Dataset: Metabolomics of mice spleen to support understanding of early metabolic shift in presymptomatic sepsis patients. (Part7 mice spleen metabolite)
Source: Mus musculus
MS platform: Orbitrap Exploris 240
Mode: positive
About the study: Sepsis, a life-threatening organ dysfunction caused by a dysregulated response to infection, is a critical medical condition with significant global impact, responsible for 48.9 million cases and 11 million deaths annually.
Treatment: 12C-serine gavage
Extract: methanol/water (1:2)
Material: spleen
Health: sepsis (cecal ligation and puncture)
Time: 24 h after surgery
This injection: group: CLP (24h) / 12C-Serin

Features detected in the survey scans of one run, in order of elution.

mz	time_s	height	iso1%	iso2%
452.870	497	2.5e5	-	-
268.227	497	7.2e5	15	-
700.427	497	5.4e5	-	-
744.453	497	5.4e5	-	-
656.400	497	4.9e5	-	-
788.479	497	4.7e5	-	-
612.374	497	3.6e5	-	-
325.201	498	5.7e5	-	-
689.427	498	5.4e5	70	-
645.401	499	1.3e6	76	-
667.414	499	8.3e5	69	-
185.154	499	4.7e5	-	-
337.271	499	3.5e5	-	-
167.143	499	3.1e5	-	-
279.195	499	2.7e5	-	-
698.264	499	2.5e5	-	-
601.375	500	2.3e6	63	-
623.388	500	1.7e6	74	-
209.190	500	1.1e6	16	-
249.183	500	1.1e6	-	-
191.179	500	1.0e6	16	-
310.201	500	7.3e5	-	-
135.117	500	5.2e5	-	-
153.127	500	3.8e5	-	-
315.157	500	3.3e5	-	-
294.206	501	1.2e6	-	-
307.248	501	2.9e5	-	-
237.185	501	2.7e5	-	-
447.283	502	2.0e6	55	-
425.270	502	1.5e6	45	-
832.505	502	1.2e6	47	13
876.532	502	8.1e5	48	-
272.258	502	7.7e5	-	-
403.256	502	7.2e5	42	-
297.204	502	6.0e5	-	-
920.558	502	4.6e5	53	-
221.117	502	4.3e5	-	-
392.243	502	2.9e5	-	-
700.427	502	2.1e6	41	11
744.453	502	2.1e6	44	9
788.479	502	1.6e6	46	14
231.159	502	1.6e6	12	-
175.096	502	7.1e5	-	-
101.023	502	4.5e5	-	-
119.034	502	4.5e5	-	-
211.169	502	4.3e5	-	-
269.173	502	3.7e5	-	-
416.756	502	2.7e5	-	-
656.401	503	2.0e6	35	9
612.374	503	1.6e6	38	-
568.348	503	1.2e6	39	-
524.322	503	9.9e5	26	-
480.296	503	6.4e5	-	-
436.269	503	4.6e5	-	-
309.206	504	2.0e6	16	-
367.257	504	5.2e5	-	-
239.164	506	1.6e6	-	-
183.102	506	4.4e5	-	-
256.191	506	4.0e5	-	-
330.227	506	3.4e5	-	-
165.091	506	2.6e5	-	-
86.060	506	2.6e5	-	-
189.073	506	1.4e6	-	-
368.301	506	4.1e5	-	-
205.159	506	3.8e5	-	-
310.201	507	7.7e5	-	-
198.185	507	4.8e5	-	-
265.180	507	2.5e5	-	-
301.249	508	6.5e5	-	-
289.194	508	2.5e5	-	-
291.196	508	1.2e6	17	-
331.188	508	9.2e5	17	-
165.055	508	4.4e5	-	-
197.081	508	2.9e5	-	-
253.143	509	3.3e5	-	-
365.278	510	7.7e5	-	-
240.232	510	3.6e5	-	-
280.248	510	7.9e5	-	-
186.185	510	2.9e5	-	-
354.285	511	2.1e6	20	-
203.107	511	2.0e6	12	-
221.117	511	1.3e6	15	-
238.144	511	7.0e5	-	-
263.222	511	5.2e5	-	-
315.135	511	3.9e5	-	-
294.206	511	3.8e5	-	-
320.243	511	3.5e5	-	-
230.211	512	3.7e5	-	-
235.169	516	1.1e6	14	-
256.300	516	8.2e5	-	-
267.157	520	7.4e5	-	-
189.112	520	6.2e5	-	-
87.044	520	5.6e5	-	-
129.055	520	5.5e5	-	-
332.280	521	5.3e5	-	-
279.232	521	4.6e5	-	-
315.253	521	3.8e5	-	-
337.235	522	4.9e5	-	-
382.295	522	4.6e5	-	-
297.242	522	4.2e5	-	-
315.264	522	8.3e5	18	-
490.293	523	2.6e5	-	-
219.174	524	3.4e5	-	-
163.075	525	3.1e5	-	-
212.201	525	5.4e5	-	-
177.127	525	3.7e5	-	-
279.204	525	3.6e5	-	-
98.984	525	3.2e5	-	-
211.109	525	2.5e5	-	-
682.290	526	6.4e5	-	-
93.741	527	8.9e5	-	-
429.340	528	1.8e6	-	-
841.653	528	1.5e6	-	-
213.148	528	1.2e6	-	-
880.555	528	7.5e5	-	-
91.738	528	7.4e5	-	-
412.335	528	4.4e5	-	-
394.303	528	3.3e5	-	-
499.264	528	2.5e5	-	-
315.301	529	1.7e6	23	-
540.269	529	1.7e6	37	-
467.239	529	1.3e6	26	-
444.362	529	1.3e6	29	-
376.293	529	1.3e6	-	-
451.276	529	1.1e6	-	-
863.587	529	9.9e5	47	-
203.086	529	9.3e5	-	-
879.551	529	7.5e5	-	-
316.321	529	7.0e5	-	-
581.232	529	6.7e5	-	-
413.320	529	6.5e5	-	-
93.628	529	5.5e5	-	-
868.656	529	5.1e5	-	-
457.358	529	4.3e5	-	-
503.290	529	4.0e5	-	-
474.354	529	4.0e5	-	-
513.245	529	4.0e5	-	-
613.169	529	3.4e5	-	-
107.588	529	3.4e5	-	-
783.553	529	1.4e6	-	-
778.598	529	7.1e5	-	-
267.172	529	5.9e5	-	-
271.238	529	3.6e5	-	-
257.211	530	1.3e6	18	-
366.285	530	8.9e5	-	-
349.259	530	7.4e5	-	-
310.310	531	1.3e6	22	-
387.214	531	6.8e5	-	-
380.300	531	3.3e5	-	-
310.201	531	2.7e5	-	-
239.070	531	2.7e5	-	-
335.125	531	1.2e6	-	-
248.258	531	4.2e5	-	-
351.100	531	3.2e5	-	-
163.039	532	1.6e6	-	-
195.102	532	5.1e5	-	-
265.216	532	4.9e5	-	-
266.209	533	1.2e6	-	-
223.097	533	4.4e5	-	-
269.248	533	4.9e5	-	-
332.292	534	3.0e5	-	-
378.249	535	3.1e5	-	-
361.222	535	1.8e6	20	-
383.204	535	8.6e5	-	-
129.055	535	6.3e5	-	-
203.128	535	4.1e5	-	-
281.173	535	3.5e5	-	-
143.070	535	3.4e5	-	-
297.082	536	2.4e6	-	-
222.183	536	1.7e6	-	-
223.064	536	1.1e6	-	-
371.101	536	6.9e5	33	-
167.055	536	6.8e5	-	-
298.082	536	5.4e5	-	-
360.324	536	4.5e5	-	-
299.062	536	3.2e5	-	-
299.079	536	2.9e5	-	-
149.045	536	2.8e5	-	-
411.094	536	2.8e5	-	-
181.049	538	5.0e5	-	-
317.115	538	4.7e5	-	-
310.201	538	2.7e5	-	-
579.293	538	2.5e5	-	-
233.211	539	5.4e5	-	-
359.291	539	3.3e5	-	-
332.331	539	3.0e5	-	-
185.117	540	2.4e6	10	-
129.055	540	3.7e5	-	-
217.143	540	3.0e5	-	-
399.235	541	7.5e5	20	-
277.237	541	3.6e5	-	-
359.243	541	2.9e5	-	-
271.227	542	1.5e6	17	-
285.242	543	7.2e5	24	-
275.222	543	7.3e5	-	-
355.215	543	3.8e5	-	-
191.086	544	2.1e6	17	-
233.190	544	7.4e5	-	-
275.258	544	7.2e5	-	-
292.285	544	7.1e5	-	-
